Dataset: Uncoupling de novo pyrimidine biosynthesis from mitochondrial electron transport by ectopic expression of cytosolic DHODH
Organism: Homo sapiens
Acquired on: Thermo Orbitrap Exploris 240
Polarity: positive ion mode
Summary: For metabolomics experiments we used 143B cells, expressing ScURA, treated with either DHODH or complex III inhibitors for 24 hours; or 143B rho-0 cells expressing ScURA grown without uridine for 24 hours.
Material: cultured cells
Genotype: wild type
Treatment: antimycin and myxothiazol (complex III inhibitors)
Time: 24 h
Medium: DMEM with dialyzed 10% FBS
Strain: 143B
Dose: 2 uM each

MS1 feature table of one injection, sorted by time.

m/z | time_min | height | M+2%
194.085 | 16.31 | 8.9e5 | -
104.071 | 16.31 | 6.4e5 | -
148.097 | 16.31 | 1.2e5 | -
420.858 | 16.32 | 1.0e5 | -
312.165 | 16.32 | 8.4e4 | -
434.846 | 16.34 | 7.3e4 | -
171.113 | 16.37 | 1.0e6 | -
194.085 | 16.37 | 9.5e5 | -
390.891 | 16.38 | 1.1e5 | -
234.918 | 16.42 | 2.3e5 | -
168.946 | 16.42 | 1.9e5 | -
146.165 | 16.42 | 1.9e5 | -
176.966 | 16.43 | 6.3e4 | -
572.863 | 16.45 | 5.2e5 | -
418.869 | 16.45 | 9.0e4 | -
280.915 | 16.46 | 8.3e4 | -
594.832 | 16.46 | 7.6e4 | -
350.290 | 16.48 | 8.7e4 | -
770.812 | 16.49 | 1.1e5 | -
190.107 | 16.51 | 3.3e5 | -
166.107 | 16.51 | 1.3e5 | -
302.976 | 16.57 | 1.4e5 | -
274.915 | 16.57 | 6.0e4 | -
315.942 | 16.59 | 1.3e5 | -
285.200 | 16.59 | 6.4e4 | -
257.978 | 16.60 | 2.8e5 | -
396.887 | 16.60 | 1.8e5 | -
259.967 | 16.60 | 1.1e5 | -
257.948 | 16.62 | 1.2e5 | -
98.071 | 16.62 | 7.6e4 | -
550.881 | 16.63 | 7.2e5 | -
748.829 | 16.65 | 1.6e5 | -
158.961 | 16.65 | 1.3e5 | -
194.085 | 16.67 | 1.1e6 | -
171.113 | 16.67 | 9.7e5 | -
104.071 | 16.67 | 6.8e5 | -
393.920 | 16.67 | 8.3e4 | -
279.960 | 16.70 | 7.8e4 | -
235.967 | 16.71 | 2.4e5 | -
398.876 | 16.71 | 1.1e5 | -
409.853 | 16.71 | 8.4e4 | -
280.994 | 16.73 | 2.8e5 | -
596.821 | 16.74 | 6.7e4 | -
726.847 | 16.78 | 1.9e5 | -
289.237 | 16.78 | 6.7e4 | -
255.232 | 16.79 | 9.1e4 | -
390.882 | 16.79 | 8.5e4 | -
353.939 | 16.79 | 7.6e4 | -
195.088 | 16.81 | 9.6e4 | -
610.809 | 16.82 | 7.0e4 | -
374.905 | 16.84 | 1.3e5 | -
290.944 | 16.84 | 9.1e4 | -
299.258 | 16.84 | 8.1e4 | -
283.263 | 16.84 | 6.2e4 | -
255.945 | 16.85 | 2.2e5 | -
223.118 | 16.85 | 1.9e5 | -
704.864 | 16.85 | 1.4e5 | -
179.091 | 16.85 | 1.1e5 | -
574.840 | 16.85 | 9.1e4 | -
431.909 | 16.85 | 8.7e4 | -
176.967 | 16.85 | 6.6e4 | -
240.144 | 16.87 | 1.6e5 | -
139.018 | 16.87 | 1.1e5 | -
572.851 | 16.87 | 1.1e5 | -
178.975 | 16.87 | 1.0e5 | -
107.070 | 16.87 | 9.3e4 | -
566.845 | 16.87 | 8.9e4 | -
212.090 | 16.87 | 6.3e4 | -
195.123 | 16.89 | 7.5e5 | -
528.900 | 16.89 | 5.3e5 | -
239.967 | 16.89 | 1.4e5 | -
392.915 | 16.89 | 1.1e5 | -
354.940 | 16.89 | 8.1e4 | -
397.993 | 16.89 | 6.2e4 | -
222.029 | 16.89 | 5.9e4 | -
194.085 | 16.90 | 1.1e6 | -
104.071 | 16.90 | 7.5e5 | -
284.197 | 16.90 | 4.1e5 | -
214.091 | 16.90 | 3.2e5 | -
550.869 | 16.90 | 1.2e5 | -
430.837 | 16.90 | 8.2e4 | -
84.044 | 16.90 | 8.0e4 | -
552.858 | 16.90 | 7.6e4 | -
212.100 | 16.90 | 6.0e4 | -
588.827 | 16.92 | 8.2e4 | -
213.095 | 16.92 | 6.4e4 | -
268.139 | 16.93 | 1.1e5 | -
306.264 | 16.93 | 7.9e4 | -
85.076 | 16.95 | 1.2e5 | -
416.874 | 16.95 | 7.4e4 | -
408.855 | 16.95 | 6.9e4 | -
103.087 | 16.95 | 6.9e4 | -
239.149 | 16.96 | 4.2e5 | -
238.129 | 16.96 | 1.1e5 | -
292.248 | 16.96 | 6.2e4 | -
194.085 | 16.98 | 1.1e6 | -
300.202 | 16.98 | 1.9e5 | -
176.967 | 17.00 | 6.3e4 | -
212.090 | 17.00 | 5.8e4 | -
151.097 | 17.01 | 4.9e5 | -
412.864 | 17.01 | 1.2e5 | -
257.153 | 17.03 | 7.4e4 | -
171.138 | 17.03 | 6.9e4 | -
296.971 | 17.03 | 6.8e4 | -
196.080 | 17.03 | 6.5e4 | -
224.113 | 17.06 | 7.4e4 | -
123.040 | 17.07 | 1.9e5 | -
273.955 | 17.09 | 9.6e4 | -
271.227 | 17.10 | 1.8e5 | -
196.118 | 17.10 | 1.2e5 | -
157.989 | 17.10 | 9.5e4 | -
75.100 | 17.12 | 1.1e5 | -
176.975 | 17.14 | 8.5e4 | -
171.113 | 17.15 | 1.0e6 | -
100.039 | 17.17 | 9.0e4 | -
295.938 | 17.17 | 7.5e4 | -
97.991 | 17.18 | 1.9e5 | -
241.216 | 17.18 | 1.0e5 | -
194.085 | 17.20 | 1.0e6 | -
115.964 | 17.20 | 9.2e4 | -
273.918 | 17.20 | 6.9e4 | -
156.991 | 17.23 | 1.8e5 | -
277.927 | 17.25 | 1.3e5 | -
299.909 | 17.26 | 6.3e4 | -
212.149 | 17.26 | 5.9e4 | -
294.866 | 17.28 | 7.8e4 | -
841.618 | 17.28 | 6.7e4 | -
428.276 | 17.29 | 6.0e4 | -
841.785 | 17.31 | 1.2e5 | -
841.869 | 17.32 | 1.3e5 | -
841.701 | 17.32 | 1.1e5 | -
841.953 | 17.32 | 1.0e5 | -
777.264 | 17.34 | 7.6e4 | -
158.986 | 17.45 | 6.9e4 | -
220.133 | 17.48 | 2.3e5 | -
352.306 | 17.48 | 1.7e5 | -
234.185 | 17.50 | 1.1e5 | -
178.107 | 17.51 | 1.8e5 | -
308.280 | 17.51 | 1.4e5 | -
293.222 | 17.51 | 6.6e4 | -
254.160 | 17.53 | 1.0e5 | -
161.096 | 17.53 | 8.7e4 | -
462.845 | 17.59 | 9.6e4 | -
208.170 | 17.62 | 1.1e6 | -
224.165 | 17.62 | 1.0e6 | -
199.169 | 17.62 | 1.4e5 | -
336.275 | 17.62 | 8.2e4 | -
276.931 | 17.62 | 7.1e4 | -
223.181 | 17.64 | 1.4e5 | -
197.129 | 17.64 | 1.1e5 | -
410.041 | 17.64 | 1.1e5 | -
316.285 | 17.64 | 9.7e4 | -
331.002 | 17.64 | 9.6e4 | -
253.191 | 17.64 | 7.4e4 | -
287.222 | 17.65 | 6.5e4 | -
304.248 | 17.67 | 1.1e5 | -
388.227 | 17.67 | 8.6e4 | -
278.212 | 17.68 | 6.8e4 | -
259.190 | 17.68 | 6.6e4 | -
786.823 | 17.68 | 6.3e4 | -
238.180 | 17.70 | 9.1e4 | -
87.092 | 17.72 | 6.3e4 | -
232.181 | 17.73 | 9.6e4 | -
236.201 | 17.73 | 6.6e4 | -
112.087 | 17.73 | 5.8e4 | -
171.113 | 17.75 | 9.9e5 | -
279.159 | 17.75 | 6.4e5 | -
324.217 | 17.75 | 2.0e5 | -
209.154 | 17.75 | 8.9e4 | -
275.176 | 17.76 | 1.8e5 | -
181.134 | 17.76 | 8.3e4 | -
205.086 | 17.76 | 6.1e4 | -
104.071 | 17.78 | 7.3e5 | -
149.023 | 17.78 | 1.6e5 | -
258.243 | 17.78 | 9.3e4 | -
228.196 | 17.79 | 2.5e5 | -
272.259 | 17.79 | 2.2e5 | -
225.196 | 17.79 | 1.9e5 | -
182.118 | 17.83 | 7.4e4 | -
231.186 | 17.84 | 9.0e4 | -
391.285 | 17.87 | 7.8e4 | -
247.181 | 17.89 | 6.7e4 | -
220.170 | 17.89 | 6.2e4 | -
264.899 | 17.90 | 2.9e5 | -
111.092 | 17.97 | 1.2e5 | -
419.316 | 17.97 | 9.3e4 | -
432.023 | 17.98 | 7.4e4 | -
340.894 | 18.01 | 9.6e4 | -
298.913 | 18.03 | 6.0e4 | -
680.481 | 18.05 | 1.3e5 | -
383.400 | 18.05 | 1.1e5 | -
128.954 | 18.08 | 4.8e5 | -
162.929 | 18.08 | 7.2e4 | -
663.454 | 18.08 | 6.1e4 | -
186.944 | 18.08 | 5.8e4 | -
338.342 | 18.09 | 5.0e5 | -
286.881 | 18.11 | 1.2e5 | -
362.876 | 18.11 | 8.4e4 | -
708.512 | 18.12 | 7.7e4 | -
310.192 | 18.14 | 1.1e5 | -
202.922 | 18.14 | 9.2e4 | -
128.954 | 18.27 | 1.0e6 | -
234.918 | 18.27 | 4.4e5 | -
168.946 | 18.27 | 3.4e5 | -
274.910 | 18.27 | 2.7e5 | -
146.165 | 18.27 | 2.3e5 | -
340.882 | 18.27 | 1.1e5 | -
318.900 | 18.27 | 7.4e4 | -
64.016 | 18.27 | 6.4e4 | -
104.071 | 18.31 | 6.9e5 | -
128.954 | 18.48 | 5.9e5 | -
268.893 | 18.54 | 6.0e4 | -
113.107 | 18.70 | 2.5e5 | -
186.912 | 18.72 | 9.8e4 | -
128.954 | 18.73 | 6.6e5 | -
143.154 | 18.80 | 5.8e4 | -
115.123 | 18.88 | 2.8e5 | -
128.954 | 18.90 | 6.2e5 | -
226.905 | 18.98 | 7.9e4 | -
315.301 | 19.03 | 2.6e5 | -
85.076 | 19.06 | 2.7e5 | -
103.087 | 19.06 | 1.3e5 | -
171.149 | 19.21 | 4.7e5 | -
184.181 | 19.30 | 1.2e5 | -
104.071 | 19.40 | 4.9e5 | -
171.149 | 19.43 | 4.7e5 | -
128.954 | 19.47 | 5.7e5 | -
128.954 | 19.66 | 5.6e5 | -
128.954 | 19.76 | 5.6e5 | -
212.212 | 19.76 | 1.0e5 | -
104.071 | 19.78 | 4.6e5 | -
171.149 | 19.97 | 4.8e5 | -
85.076 | 20.07 | 2.2e5 | -
98.071 | 20.14 | 9.7e4 | -
85.076 | 20.15 | 1.7e5 | -
103.087 | 20.15 | 9.2e4 | -
128.954 | 20.32 | 5.2e5 | -
104.071 | 20.35 | 4.9e5 | -
171.149 | 20.40 | 4.7e5 | -
171.149 | 20.51 | 4.4e5 | -
171.149 | 20.58 | 4.7e5 | -
104.071 | 20.84 | 5.6e5 | -
194.085 | 20.90 | 2.7e5 | -
104.071 | 21.00 | 6.0e5 | -
85.076 | 21.12 | 2.7e5 | -
103.087 | 21.12 | 1.2e5 | -
194.085 | 21.20 | 2.6e5 | -
104.071 | 21.21 | 6.5e5 | -
171.113 | 21.38 | 8.4e5 | -
104.071 | 21.51 | 6.7e5 | -
128.954 | 21.52 | 4.5e5 | -
234.077 | 21.62 | 4.9e5 | -
128.954 | 21.72 | 4.4e5 | -
194.085 | 21.74 | 3.1e5 | -
128.954 | 21.87 | 4.1e5 | -
100.077 | 21.90 | 6.0e4 | -
171.113 | 21.98 | 9.4e5 | -
194.085 | 21.98 | 3.0e5 | -
104.071 | 22.00 | 7.6e5 | -
171.149 | 22.08 | 4.9e5 | -
240.144 | 22.17 | 9.7e4 | -
234.077 | 22.37 | 5.7e5 | -
194.085 | 22.37 | 3.2e5 | -
171.113 | 22.50 | 1.0e6 | -
171.149 | 22.55 | 4.8e5 | -
234.077 | 22.58 | 5.8e5 | -
234.077 | 22.63 | 5.8e5 | -
104.071 | 22.84 | 8.5e5 | -
